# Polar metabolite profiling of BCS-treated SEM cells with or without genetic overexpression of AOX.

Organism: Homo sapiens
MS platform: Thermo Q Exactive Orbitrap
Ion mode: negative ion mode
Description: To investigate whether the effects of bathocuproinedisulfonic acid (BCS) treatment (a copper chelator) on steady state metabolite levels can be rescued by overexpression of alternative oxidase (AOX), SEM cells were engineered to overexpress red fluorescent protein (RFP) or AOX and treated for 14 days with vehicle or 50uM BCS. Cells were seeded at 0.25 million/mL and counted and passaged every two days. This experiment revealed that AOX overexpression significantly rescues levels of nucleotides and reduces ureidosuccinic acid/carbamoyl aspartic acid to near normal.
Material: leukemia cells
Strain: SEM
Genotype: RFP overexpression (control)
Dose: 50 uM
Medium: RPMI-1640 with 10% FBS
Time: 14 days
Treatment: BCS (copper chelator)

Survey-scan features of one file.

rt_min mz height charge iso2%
10.96 365.084 4.6e5 1 -
10.96 332.062 2.4e5 1 -
10.96 135.037 2.3e5 - -
10.96 182.997 2.0e5 - -
10.96 363.068 1.0e5 - -
10.96 269.248 9.6e4 - -
10.96 244.961 7.2e4 - -
10.96 111.045 7.0e4 - -
10.99 456.992 8.9e5 - -
10.99 735.982 7.4e5 1 24
10.99 438.982 1.8e5 1 -
10.99 751.963 1.2e5 - -
10.99 367.486 1.1e5 - -
10.99 757.968 9.2e4 - -
10.99 833.960 8.4e4 - -
10.99 307.212 7.7e4 - -
10.99 130.051 6.0e4 - -
11.01 78.959 2.4e5 - -
11.01 134.988 1.4e5 - -
11.01 158.925 1.4e5 - -
11.01 282.020 1.2e5 - -
11.01 561.947 8.5e4 - -
11.01 167.038 7.6e4 - -
11.01 228.984 7.4e4 - -
11.01 211.134 6.8e4 - -
11.01 163.076 6.5e4 - -
11.01 116.080 6.4e4 - -
11.01 169.123 6.3e4 - -
11.01 297.153 5.8e4 - -
11.03 587.979 2.6e5 - -
11.03 264.474 2.5e5 - -
11.03 549.938 7.0e4 - -
11.03 517.972 7.0e4 2 -
11.04 506.026 1.1e5 - -
11.04 378.036 1.1e5 - -
11.04 424.054 9.9e4 - -
11.04 145.087 9.4e4 - -
11.04 631.971 6.7e4 2 -
11.06 426.021 1.3e6 1 -
11.06 545.968 3.2e5 1 17
